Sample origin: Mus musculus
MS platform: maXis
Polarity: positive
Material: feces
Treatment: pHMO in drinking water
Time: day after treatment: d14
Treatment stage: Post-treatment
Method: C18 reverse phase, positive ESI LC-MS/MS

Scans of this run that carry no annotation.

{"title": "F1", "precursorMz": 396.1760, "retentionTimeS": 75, "msms": [[102.053, 9], [120.080, 100], [121.084, 11], [123.044, 6], [130.049, 7], [130.066, 9], [136.074, 9], [140.072, 14], [165.059, 7], [166.084, 9], [176.984, 6], [185.096, 10], [186.092, 16], [187.106, 8], [213.088, 9], [231.096, 16], [249.123, 23], [277.119, 9]]}

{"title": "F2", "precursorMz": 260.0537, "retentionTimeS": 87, "msms": [[80.946, 10], [84.042, 13], [108.041, 10], [110.073, 15], [120.080, 12], [130.087, 15], [133.993, 10], [136.060, 10], [140.053, 13], [142.064, 34], [145.078, 15], [169.026, 10], [170.060, 100], [188.034, 11], [188.069, 33], [203.999, 12], [208.072, 10], [234.952, 17]]}

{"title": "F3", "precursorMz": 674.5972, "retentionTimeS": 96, "msms": [[129.101, 42], [162.052, 27], [168.042, 49], [183.112, 17], [198.122, 16], [208.062, 19], [216.134, 18], [227.139, 26], [245.150, 72], [246.180, 17], [333.214, 26], [334.213, 17], [423.027, 29], [424.035, 23], [469.033, 100], [470.035, 36], [517.333, 55], [518.334, 33]]}

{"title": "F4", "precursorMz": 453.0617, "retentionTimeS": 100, "msms": [[110.070, 13], [120.081, 12], [162.055, 50], [177.098, 13], [190.050, 15], [202.020, 21], [220.028, 13], [230.042, 15], [238.039, 25], [245.188, 21], [246.011, 51], [256.046, 14], [264.018, 100], [265.023, 21], [282.028, 92], [283.032, 14], [300.039, 15], [453.060, 11]]}

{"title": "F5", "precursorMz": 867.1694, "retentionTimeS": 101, "msms": [[246.007, 3], [264.019, 4], [282.030, 6], [453.062, 100], [454.065, 21], [455.065, 5], [471.072, 26], [472.074, 6]]}

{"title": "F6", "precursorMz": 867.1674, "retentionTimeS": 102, "msms": [[245.186, 3], [246.007, 2], [264.017, 4], [282.028, 6], [283.030, 2], [453.060, 100], [454.064, 22], [455.064, 4], [471.071, 24], [472.074, 6]]}

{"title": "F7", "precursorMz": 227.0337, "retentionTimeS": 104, "msms": [[116.049, 23], [134.059, 14], [136.075, 8], [144.045, 26], [162.055, 100], [163.058, 14], [172.008, 9], [174.022, 17], [174.984, 8], [184.007, 20], [192.034, 8], [200.002, 9], [202.017, 26], [206.013, 9], [210.042, 14], [218.010, 11], [220.028, 29], [224.023, 14]]}

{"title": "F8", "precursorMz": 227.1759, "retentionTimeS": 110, "msms": [[109.988, 25], [116.047, 34], [138.966, 28], [144.045, 73], [156.976, 34], [162.055, 100], [166.961, 46], [174.025, 31], [174.986, 82], [184.007, 27], [184.041, 21], [184.971, 56], [190.020, 23], [200.000, 32], [202.020, 25], [218.012, 29], [219.014, 20], [224.025, 26]]}

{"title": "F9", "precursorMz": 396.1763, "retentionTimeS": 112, "msms": [[84.043, 23], [116.069, 18], [120.080, 47], [136.075, 25], [137.063, 22], [140.071, 64], [162.052, 27], [166.087, 33], [187.110, 22], [203.102, 55], [206.117, 100], [207.122, 23], [219.145, 18], [221.058, 18], [231.104, 28], [237.115, 22], [282.027, 48], [394.235, 53]]}

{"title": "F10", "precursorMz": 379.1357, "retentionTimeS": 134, "msms": [[110.071, 18], [120.079, 8], [136.075, 25], [155.118, 12], [159.091, 9], [204.088, 26], [216.088, 100], [217.093, 21], [218.103, 11], [230.103, 15], [231.103, 8], [240.086, 28], [241.094, 11], [242.104, 16], [246.101, 37], [258.097, 20], [286.093, 46], [287.093, 10]]}

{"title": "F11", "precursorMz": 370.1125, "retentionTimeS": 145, "msms": [[84.079, 30], [86.098, 39], [98.058, 41], [107.048, 29], [110.069, 38], [116.072, 47], [120.080, 31], [129.103, 53], [136.075, 49], [159.091, 29], [197.165, 41], [227.073, 32], [237.143, 35], [240.136, 31], [244.106, 44], [324.193, 34], [330.120, 45], [370.112, 100]]}

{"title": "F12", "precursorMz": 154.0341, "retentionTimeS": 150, "msms": [[90.048, 7], [98.019, 7], [101.042, 6], [104.049, 7], [107.047, 6], [110.067, 5], [112.122, 5], [117.059, 8], [118.063, 9], [125.024, 5], [128.050, 100], [129.053, 6], [130.063, 21], [132.046, 9], [133.055, 5], [145.054, 17], [146.061, 60], [147.063, 8]]}

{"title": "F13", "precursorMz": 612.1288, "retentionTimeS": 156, "msms": [[120.081, 3], [146.060, 4], [184.008, 3], [192.065, 3], [230.013, 32], [231.016, 6], [248.023, 79], [249.025, 8], [266.034, 73], [267.035, 7], [268.038, 3], [284.043, 6], [421.070, 100], [421.129, 3], [422.073, 28], [423.076, 5], [439.080, 17], [440.081, 5]]}

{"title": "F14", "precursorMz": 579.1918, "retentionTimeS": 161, "msms": [[110.071, 2], [129.103, 3], [156.009, 3], [187.108, 8], [201.124, 3], [214.125, 2], [215.102, 2], [215.140, 3], [271.032, 3], [293.014, 100], [294.016, 15], [295.010, 11], [309.166, 7], [310.171, 6], [311.026, 4], [311.146, 10], [313.165, 5], [344.152, 2]]}

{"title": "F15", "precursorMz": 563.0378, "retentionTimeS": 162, "msms": [[86.096, 5], [110.071, 5], [120.080, 4], [136.077, 6], [156.011, 5], [173.127, 4], [187.141, 5], [199.182, 8], [201.124, 8], [215.139, 9], [217.083, 7], [223.074, 10], [229.120, 10], [293.013, 100], [294.015, 10], [295.009, 8], [331.125, 4], [342.197, 5]]}

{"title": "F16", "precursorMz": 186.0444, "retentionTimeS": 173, "msms": [[77.038, 11], [91.053, 17], [93.068, 18], [97.968, 8], [103.054, 42], [107.048, 86], [108.052, 10], [112.021, 9], [118.978, 9], [121.064, 100], [122.068, 12], [130.048, 8], [132.995, 11], [151.009, 9], [156.994, 11], [159.010, 8], [175.005, 10], [177.026, 13]]}

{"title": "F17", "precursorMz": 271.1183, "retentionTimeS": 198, "msms": [[80.048, 8], [107.050, 15], [109.048, 6], [109.075, 13], [109.101, 10], [110.073, 17], [119.085, 9], [131.084, 7], [135.077, 7], [152.073, 8], [157.999, 9], [162.055, 12], [187.037, 7], [193.123, 6], [199.124, 6], [211.086, 9], [235.070, 8], [271.118, 100]]}

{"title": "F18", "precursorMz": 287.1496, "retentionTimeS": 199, "msms": [[84.082, 3], [107.048, 2], [110.073, 2], [206.121, 2], [215.127, 93], [216.131, 8], [287.149, 100]]}

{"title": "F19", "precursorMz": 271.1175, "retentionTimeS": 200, "msms": [[84.083, 16], [91.056, 15], [95.050, 9], [105.071, 11], [107.049, 21], [120.080, 12], [129.072, 10], [134.061, 10], [135.082, 11], [136.081, 11], [144.048, 15], [145.030, 11], [147.081, 14], [162.057, 100], [163.055, 18], [169.014, 9], [212.162, 13], [271.116, 33]]}

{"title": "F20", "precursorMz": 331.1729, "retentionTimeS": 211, "msms": [[110.070, 3], [116.069, 2], [120.080, 4], [121.066, 3], [122.030, 3], [130.065, 3], [131.081, 3], [183.067, 3], [189.043, 3], [201.115, 3], [211.076, 4], [254.099, 3], [259.151, 100], [260.154, 13], [261.156, 2], [262.050, 3], [273.162, 3], [331.172, 62]]}

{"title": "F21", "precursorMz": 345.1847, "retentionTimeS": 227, "msms": [[120.079, 3], [154.015, 2], [172.026, 2], [273.166, 100], [274.168, 12], [345.186, 64]]}

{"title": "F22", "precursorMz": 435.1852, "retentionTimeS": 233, "msms": [[120.078, 14], [121.065, 14], [147.112, 12], [151.072, 13], [153.090, 12], [170.094, 12], [177.051, 20], [181.049, 20], [182.080, 15], [201.054, 14], [229.100, 15], [303.171, 14], [309.183, 12], [361.182, 15], [363.187, 12], [433.203, 14], [433.239, 11], [435.188, 100]]}

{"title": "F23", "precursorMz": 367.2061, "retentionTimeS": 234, "msms": [[86.094, 18], [116.068, 20], [119.090, 24], [120.080, 30], [121.038, 21], [139.047, 42], [155.116, 24], [156.077, 25], [162.120, 22], [169.097, 19], [200.140, 19], [211.062, 18], [212.081, 28], [275.125, 20], [301.067, 18], [365.193, 31], [365.231, 20], [367.206, 100]]}

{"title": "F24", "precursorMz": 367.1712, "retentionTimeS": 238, "msms": [[102.057, 20], [108.079, 17], [130.048, 19], [144.095, 19], [147.113, 17], [259.040, 17], [261.103, 17], [262.054, 19], [279.061, 17], [287.030, 33], [288.033, 21], [291.065, 23], [308.063, 17], [319.054, 24], [323.091, 32], [351.083, 34], [365.194, 17], [367.169, 100]]}

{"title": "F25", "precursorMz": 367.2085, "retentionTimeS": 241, "msms": [[108.081, 13], [109.101, 13], [120.080, 12], [121.100, 19], [148.111, 16], [176.081, 12], [182.098, 16], [201.094, 13], [213.079, 13], [241.074, 13], [253.117, 16], [272.124, 12], [276.171, 12], [297.169, 14], [319.074, 12], [320.094, 14], [365.194, 14], [367.206, 100]]}

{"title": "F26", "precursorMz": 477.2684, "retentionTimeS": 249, "msms": [[107.050, 3], [120.080, 4], [152.055, 4], [156.075, 3], [187.145, 6], [211.065, 6], [229.075, 5], [247.086, 3], [261.131, 5], [263.138, 3], [333.174, 4], [351.181, 11], [352.189, 4], [369.194, 7], [405.246, 97], [406.249, 28], [433.157, 4], [477.268, 100]]}

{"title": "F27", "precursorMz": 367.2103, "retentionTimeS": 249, "msms": [[134.099, 16], [151.078, 12], [161.130, 14], [171.121, 12], [174.054, 14], [185.133, 12], [187.044, 13], [207.113, 14], [217.158, 13], [241.035, 21], [309.040, 15], [323.103, 18], [327.058, 21], [343.080, 12], [348.218, 14], [351.059, 17], [365.188, 26], [367.208, 100]]}

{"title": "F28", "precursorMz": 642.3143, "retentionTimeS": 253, "msms": [[116.073, 2], [120.079, 2], [121.083, 2], [137.059, 1], [181.051, 2], [214.085, 1], [215.142, 2], [244.129, 2], [247.109, 2], [293.158, 2], [309.117, 1], [351.209, 1], [353.101, 1], [390.156, 1], [464.244, 1], [568.336, 1], [640.356, 2], [642.316, 100]]}

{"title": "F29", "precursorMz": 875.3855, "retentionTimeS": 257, "msms": [[86.096, 4], [110.070, 5], [161.065, 4], [171.113, 3], [177.055, 9], [191.068, 4], [263.142, 5], [265.160, 4], [267.169, 5], [301.105, 6], [383.234, 3], [447.273, 6], [451.243, 3], [461.184, 5], [463.196, 4], [529.143, 4], [873.373, 7], [875.386, 100]]}

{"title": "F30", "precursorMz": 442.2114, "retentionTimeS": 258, "msms": [[114.091, 8], [137.060, 100], [138.063, 7], [145.026, 9], [177.054, 14], [201.055, 32], [250.144, 43], [256.061, 20], [263.069, 9], [267.170, 20], [280.073, 10], [291.067, 25], [297.110, 9], [323.093, 67], [324.094, 10], [394.168, 8], [422.159, 15], [439.189, 9]]}

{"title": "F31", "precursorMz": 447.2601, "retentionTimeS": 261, "msms": [[109.103, 3], [110.071, 3], [116.071, 3], [130.086, 4], [134.027, 4], [136.064, 3], [145.031, 4], [149.066, 3], [177.054, 5], [213.160, 3], [241.156, 3], [287.158, 7], [293.204, 3], [375.236, 100], [376.239, 26], [395.291, 3], [445.259, 3], [447.258, 89]]}

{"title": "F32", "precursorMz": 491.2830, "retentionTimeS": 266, "msms": [[84.082, 3], [128.069, 2], [130.085, 5], [149.132, 2], [163.076, 3], [172.075, 2], [245.134, 4], [255.168, 5], [351.190, 3], [361.218, 2], [369.195, 4], [419.261, 93], [420.266, 19], [421.270, 2], [430.292, 2], [433.279, 4], [489.368, 3], [491.283, 100]]}

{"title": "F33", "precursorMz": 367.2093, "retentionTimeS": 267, "msms": [[107.084, 13], [108.055, 12], [109.029, 12], [119.086, 13], [120.082, 13], [132.071, 11], [175.141, 12], [177.053, 15], [206.100, 16], [223.100, 14], [241.073, 12], [251.102, 15], [256.104, 15], [273.057, 18], [304.220, 12], [331.148, 14], [365.199, 12], [367.209, 100]]}

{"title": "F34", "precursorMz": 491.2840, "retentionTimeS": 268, "msms": [[107.086, 4], [133.103, 7], [136.075, 4], [159.093, 5], [163.075, 4], [177.053, 3], [223.151, 3], [233.165, 4], [287.164, 4], [304.189, 4], [333.171, 5], [351.184, 7], [367.131, 15], [368.135, 10], [419.263, 64], [420.266, 19], [433.271, 7], [491.283, 100]]}

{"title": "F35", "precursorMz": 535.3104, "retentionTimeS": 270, "msms": [[116.069, 2], [120.082, 3], [154.092, 2], [177.055, 2], [206.117, 3], [281.137, 2], [307.118, 2], [405.246, 2], [463.288, 74], [464.291, 15], [464.346, 4], [465.252, 3], [465.295, 3], [481.172, 2], [515.280, 2], [533.314, 2], [533.379, 5], [535.309, 100]]}

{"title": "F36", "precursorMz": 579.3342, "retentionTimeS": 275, "msms": [[116.071, 3], [136.075, 3], [147.041, 5], [151.074, 3], [175.108, 3], [177.053, 4], [261.162, 3], [268.178, 3], [293.207, 3], [332.163, 3], [386.103, 3], [461.279, 3], [507.314, 34], [508.319, 8], [577.149, 4], [577.295, 4], [577.340, 11], [579.336, 100]]}

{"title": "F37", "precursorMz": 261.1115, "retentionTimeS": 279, "msms": [[93.072, 37], [105.067, 16], [107.049, 21], [115.057, 22], [119.047, 13], [127.059, 13], [129.072, 14], [137.096, 14], [142.052, 13], [143.023, 16], [143.084, 13], [145.103, 22], [159.046, 14], [182.102, 13], [183.116, 14], [189.015, 13], [233.086, 20], [261.110, 100]]}

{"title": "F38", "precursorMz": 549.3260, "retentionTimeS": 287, "msms": [[151.042, 1], [177.057, 1], [184.077, 3], [187.079, 1], [253.162, 1], [281.158, 1], [337.244, 1], [383.153, 1], [431.112, 1], [431.308, 2], [477.304, 42], [478.308, 11], [479.312, 3], [491.324, 2], [492.320, 1], [546.319, 2], [547.356, 10], [549.326, 100]]}

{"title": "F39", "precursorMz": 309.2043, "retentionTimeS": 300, "msms": [[91.055, 20], [97.103, 16], [108.053, 15], [143.084, 31], [145.101, 20], [147.084, 13], [151.110, 18], [161.010, 14], [161.131, 18], [173.135, 14], [178.073, 14], [199.059, 14], [205.097, 15], [217.117, 25], [224.122, 23], [239.187, 15], [292.229, 19], [309.203, 100]]}

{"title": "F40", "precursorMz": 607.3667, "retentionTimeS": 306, "msms": [[116.071, 2], [168.102, 5], [271.143, 4], [275.177, 3], [289.154, 11], [290.154, 3], [293.188, 3], [469.263, 3], [477.310, 3], [487.272, 6], [488.277, 4], [535.344, 32], [536.348, 7], [537.356, 5], [549.370, 3], [567.235, 3], [585.246, 3], [607.366, 100]]}

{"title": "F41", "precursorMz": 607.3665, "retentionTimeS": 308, "msms": [[150.096, 6], [275.175, 7], [289.156, 5], [293.189, 6], [348.195, 6], [451.256, 5], [469.261, 16], [470.266, 8], [487.271, 45], [488.276, 16], [535.346, 22], [536.347, 10], [549.367, 5], [567.230, 25], [568.234, 8], [585.237, 13], [605.319, 6], [607.366, 100]]}

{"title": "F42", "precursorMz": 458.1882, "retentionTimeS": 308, "msms": [[93.068, 8], [109.100, 13], [145.101, 11], [147.116, 10], [175.113, 9], [210.091, 7], [211.062, 7], [317.177, 34], [333.150, 11], [333.181, 8], [335.189, 100], [336.192, 24], [340.223, 7], [353.201, 37], [354.204, 21], [419.203, 7], [439.324, 7], [455.264, 12]]}

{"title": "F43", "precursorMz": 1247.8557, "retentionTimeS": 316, "msms": [[373.273, 3], [431.278, 100], [432.281, 27], [433.163, 8], [433.284, 4], [435.177, 3], [449.287, 6], [839.566, 28], [840.568, 17], [841.569, 4]]}

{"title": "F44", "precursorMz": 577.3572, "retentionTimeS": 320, "msms": [[176.109, 1], [289.191, 2], [505.336, 47], [506.339, 12], [507.345, 2], [577.358, 100]]}

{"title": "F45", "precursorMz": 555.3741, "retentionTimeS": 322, "msms": [[103.075, 23], [116.073, 12], [117.093, 14], [121.102, 10], [131.069, 100], [132.073, 12], [137.094, 11], [277.090, 36], [312.138, 11], [342.657, 13], [355.260, 11], [357.281, 11], [440.723, 13], [455.314, 54], [456.310, 37], [513.356, 20], [514.356, 18], [526.748, 11]]}

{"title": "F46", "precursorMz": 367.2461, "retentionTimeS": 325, "msms": [[95.084, 5], [133.062, 5], [135.118, 6], [151.109, 4], [162.051, 3], [185.110, 4], [187.108, 4], [189.047, 3], [217.120, 4], [224.158, 4], [268.183, 4], [281.137, 3], [292.701, 3], [349.232, 3], [365.186, 4], [365.230, 13], [365.266, 7], [367.245, 100]]}

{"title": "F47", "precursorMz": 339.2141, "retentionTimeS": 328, "msms": [[91.056, 15], [95.050, 13], [105.069, 20], [107.088, 13], [109.066, 20], [133.100, 18], [146.106, 21], [160.121, 16], [161.106, 14], [183.082, 15], [192.102, 13], [213.164, 25], [233.136, 13], [263.119, 14], [264.024, 14], [282.027, 16], [337.233, 25], [339.213, 100]]}

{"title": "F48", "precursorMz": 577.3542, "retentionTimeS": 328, "msms": [[197.138, 2], [213.116, 2], [245.121, 2], [289.188, 2], [292.160, 2], [333.242, 4], [355.273, 2], [373.277, 2], [483.297, 2], [494.346, 4], [495.355, 3], [503.318, 8], [504.318, 5], [505.335, 47], [506.337, 11], [507.335, 3], [575.339, 21], [577.355, 100]]}

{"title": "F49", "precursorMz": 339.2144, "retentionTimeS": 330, "msms": [[81.071, 11], [97.025, 9], [121.064, 12], [149.137, 8], [150.078, 12], [152.056, 9], [159.117, 16], [165.097, 10], [168.053, 10], [171.114, 13], [203.995, 12], [205.002, 9], [211.061, 12], [246.005, 9], [293.136, 12], [297.166, 11], [337.236, 9], [339.214, 100]]}

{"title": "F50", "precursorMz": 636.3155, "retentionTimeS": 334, "msms": [[109.099, 3], [120.079, 3], [133.103, 3], [246.038, 100], [247.040, 13], [301.217, 3], [317.205, 5], [321.201, 3], [367.251, 3], [413.266, 10], [414.268, 3], [431.264, 3], [451.224, 3], [462.318, 3], [515.307, 4], [563.375, 14], [564.385, 9], [636.315, 41]]}

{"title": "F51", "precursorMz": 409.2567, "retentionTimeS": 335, "msms": [[119.084, 32], [123.080, 18], [131.086, 20], [133.101, 19], [135.119, 19], [145.101, 18], [149.131, 16], [159.116, 21], [161.134, 28], [162.137, 17], [177.131, 20], [185.134, 20], [199.145, 18], [215.178, 19], [255.175, 16], [351.186, 22], [371.285, 21], [409.256, 100]]}

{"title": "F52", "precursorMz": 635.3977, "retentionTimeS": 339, "msms": [[246.037, 3], [325.235, 1], [333.207, 1], [335.220, 1], [337.233, 2], [563.378, 25], [564.378, 8], [565.382, 2], [635.398, 100]]}

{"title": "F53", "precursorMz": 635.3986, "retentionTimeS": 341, "msms": [[246.037, 3], [325.233, 1], [333.202, 1], [334.199, 1], [335.219, 1], [337.234, 1], [357.279, 1], [505.334, 1], [563.377, 24], [564.379, 7], [565.381, 1], [633.373, 1], [635.398, 100]]}

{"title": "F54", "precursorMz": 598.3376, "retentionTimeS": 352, "msms": [[145.102, 5], [146.060, 100], [147.063, 8], [159.117, 6], [162.056, 99], [163.059, 16], [190.050, 74], [191.053, 12], [199.149, 7], [208.061, 67], [209.064, 11], [213.163, 5], [227.178, 5], [245.154, 7], [319.241, 4], [355.263, 89], [356.266, 26], [357.265, 5]]}

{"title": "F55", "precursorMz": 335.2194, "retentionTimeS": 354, "msms": [[93.068, 9], [123.080, 13], [123.116, 8], [151.075, 40], [152.080, 9], [156.091, 8], [191.105, 8], [195.068, 7], [211.110, 8], [213.075, 7], [229.076, 7], [241.066, 7], [247.083, 7], [252.093, 7], [259.154, 10], [269.107, 7], [294.244, 13], [335.219, 100]]}

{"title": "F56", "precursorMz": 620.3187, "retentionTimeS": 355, "msms": [[151.112, 6], [208.065, 6], [230.042, 100], [231.046, 15], [290.923, 5], [307.225, 4], [311.947, 4], [331.954, 5], [351.960, 6], [355.270, 5], [393.971, 8], [413.265, 39], [414.272, 8], [475.991, 9], [477.989, 5], [540.003, 15], [558.028, 7], [620.318, 61]]}

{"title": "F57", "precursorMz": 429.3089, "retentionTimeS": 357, "msms": [[107.085, 14], [131.086, 12], [145.099, 12], [147.114, 14], [159.117, 14], [161.135, 19], [173.134, 16], [187.146, 11], [213.164, 17], [215.181, 10], [252.183, 10], [265.149, 14], [271.207, 14], [350.309, 9], [367.211, 13], [395.289, 10], [427.293, 11], [429.309, 100]]}

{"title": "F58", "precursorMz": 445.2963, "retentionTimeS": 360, "msms": [[109.101, 5], [121.098, 3], [133.102, 3], [143.088, 3], [147.115, 5], [149.096, 4], [149.133, 3], [153.100, 6], [174.129, 4], [188.143, 8], [191.106, 4], [235.107, 4], [259.086, 3], [262.137, 4], [269.190, 3], [335.215, 3], [443.276, 4], [445.299, 100]]}

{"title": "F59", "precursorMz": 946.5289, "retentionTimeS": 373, "msms": [[116.070, 46], [263.139, 100], [287.173, 83], [315.170, 95], [325.155, 35], [384.224, 60], [412.226, 38], [413.223, 35], [428.253, 56], [462.241, 62], [525.304, 68], [541.335, 29], [551.327, 32], [569.335, 48], [577.300, 68], [578.305, 48], [716.393, 55], [831.463, 32]]}

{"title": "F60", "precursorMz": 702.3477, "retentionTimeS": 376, "msms": [[155.107, 6], [184.044, 6], [277.214, 8], [293.135, 6], [335.132, 11], [357.275, 12], [363.160, 7], [397.718, 6], [415.288, 8], [434.167, 6], [488.212, 11], [498.159, 6], [614.381, 7], [614.903, 6], [672.343, 6], [673.342, 6], [685.400, 6], [702.348, 100]]}

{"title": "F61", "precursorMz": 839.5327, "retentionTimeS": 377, "msms": [[203.184, 6], [317.205, 5], [326.673, 4], [357.279, 9], [372.316, 4], [415.286, 4], [429.216, 4], [437.189, 5], [443.290, 5], [449.297, 5], [450.256, 4], [466.303, 4], [497.316, 4], [511.339, 7], [512.336, 6], [547.290, 5], [837.489, 6], [839.532, 100]]}

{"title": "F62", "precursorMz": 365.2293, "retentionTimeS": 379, "msms": [[145.100, 16], [161.098, 13], [172.940, 13], [181.050, 16], [198.021, 17], [212.107, 14], [229.076, 19], [231.060, 14], [240.976, 13], [269.103, 21], [313.072, 17], [318.244, 17], [329.187, 14], [351.188, 15], [359.254, 19], [363.211, 16], [363.266, 17], [365.228, 100]]}

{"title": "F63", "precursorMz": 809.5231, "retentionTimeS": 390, "msms": [[132.073, 1], [243.156, 1], [291.192, 1], [306.278, 1], [333.205, 1], [335.224, 1], [351.252, 3], [352.253, 1], [385.225, 1], [452.098, 1], [479.320, 1], [481.209, 2], [482.215, 1], [483.220, 1], [737.502, 8], [738.507, 4], [739.522, 1], [809.522, 100]]}

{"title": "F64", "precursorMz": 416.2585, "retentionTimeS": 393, "msms": [[131.004, 45], [145.107, 55], [147.118, 39], [157.097, 60], [159.116, 48], [161.132, 41], [179.107, 44], [187.149, 45], [194.112, 62], [199.145, 47], [201.129, 47], [225.137, 39], [351.251, 45], [353.195, 51], [373.219, 37], [380.238, 78], [414.264, 40], [416.255, 100]]}

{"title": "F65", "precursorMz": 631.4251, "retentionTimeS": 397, "msms": [[230.040, 5], [317.179, 55], [318.181, 14], [318.215, 2], [319.186, 2], [333.199, 4], [335.190, 100], [336.193, 23], [353.200, 54], [354.205, 10], [355.206, 3], [427.287, 2], [547.365, 2], [595.401, 2]]}

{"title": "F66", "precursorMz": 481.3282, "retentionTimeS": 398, "msms": [[93.070, 8], [109.103, 9], [123.122, 8], [124.125, 6], [155.106, 6], [251.139, 6], [306.276, 10], [307.279, 6], [329.198, 10], [364.112, 6], [393.327, 8], [397.270, 18], [421.173, 6], [463.282, 7], [463.317, 6], [479.265, 9], [479.292, 10], [481.328, 100]]}

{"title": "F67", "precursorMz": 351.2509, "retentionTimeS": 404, "msms": [[91.054, 7], [95.048, 7], [123.047, 10], [123.115, 7], [175.152, 7], [194.122, 6], [202.115, 7], [209.119, 7], [287.227, 7], [309.166, 8], [311.191, 8], [318.186, 7], [329.125, 6], [332.047, 7], [335.185, 11], [337.201, 14], [349.232, 12], [351.251, 100]]}

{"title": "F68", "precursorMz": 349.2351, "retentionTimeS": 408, "msms": [[85.066, 9], [105.070, 8], [143.004, 8], [151.075, 14], [158.075, 8], [159.089, 9], [164.115, 8], [168.058, 8], [193.094, 8], [193.117, 20], [204.150, 8], [209.114, 12], [231.094, 11], [245.117, 11], [308.904, 14], [320.193, 9], [341.237, 8], [349.233, 100]]}

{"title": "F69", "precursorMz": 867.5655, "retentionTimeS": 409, "msms": [[131.068, 2], [355.223, 1], [425.266, 2], [427.284, 4], [439.219, 1], [463.275, 1], [465.299, 2], [466.308, 2], [467.320, 2], [469.329, 2], [502.750, 1], [531.269, 1], [594.652, 1], [712.468, 1], [738.847, 1], [795.548, 6], [796.551, 3], [867.565, 100]]}

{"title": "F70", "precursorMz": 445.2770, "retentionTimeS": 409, "msms": [[97.065, 23], [109.100, 22], [133.101, 31], [149.093, 22], [151.072, 22], [151.110, 19], [155.107, 22], [177.167, 17], [199.151, 22], [203.173, 19], [322.162, 24], [352.187, 18], [409.259, 43], [409.773, 21], [425.306, 20], [425.340, 17], [443.269, 36], [445.276, 100]]}

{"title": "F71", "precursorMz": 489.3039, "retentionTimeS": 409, "msms": [[149.095, 10], [163.124, 8], [165.092, 12], [173.079, 7], [286.042, 8], [317.209, 7], [333.173, 11], [334.167, 8], [337.207, 14], [347.176, 8], [351.187, 22], [355.207, 14], [360.227, 8], [369.193, 14], [419.235, 8], [487.236, 12], [487.367, 12], [489.303, 100]]}

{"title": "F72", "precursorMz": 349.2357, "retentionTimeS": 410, "msms": [[111.967, 11], [124.043, 17], [131.084, 16], [136.039, 11], [143.004, 12], [145.106, 16], [147.076, 12], [151.076, 35], [171.964, 11], [191.108, 16], [211.142, 12], [225.113, 11], [231.139, 11], [246.204, 12], [256.173, 12], [333.179, 11], [337.205, 14], [349.235, 100]]}

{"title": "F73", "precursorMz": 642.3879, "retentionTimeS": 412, "msms": [[141.127, 3], [159.026, 3], [293.215, 3], [313.189, 3], [317.210, 4], [343.220, 8], [349.235, 6], [350.243, 3], [365.134, 3], [369.180, 4], [551.365, 4], [554.371, 100], [554.872, 55], [555.377, 25], [555.880, 6], [639.876, 3], [640.796, 3], [642.391, 7]]}

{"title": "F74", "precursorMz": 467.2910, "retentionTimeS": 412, "msms": [[135.079, 11], [155.011, 11], [273.162, 12], [273.185, 10], [287.145, 20], [302.931, 10], [315.171, 11], [333.163, 13], [373.262, 13], [427.282, 100], [428.285, 27], [438.274, 13], [438.793, 10], [439.220, 10], [445.294, 12], [448.273, 12], [465.294, 20], [467.288, 91]]}
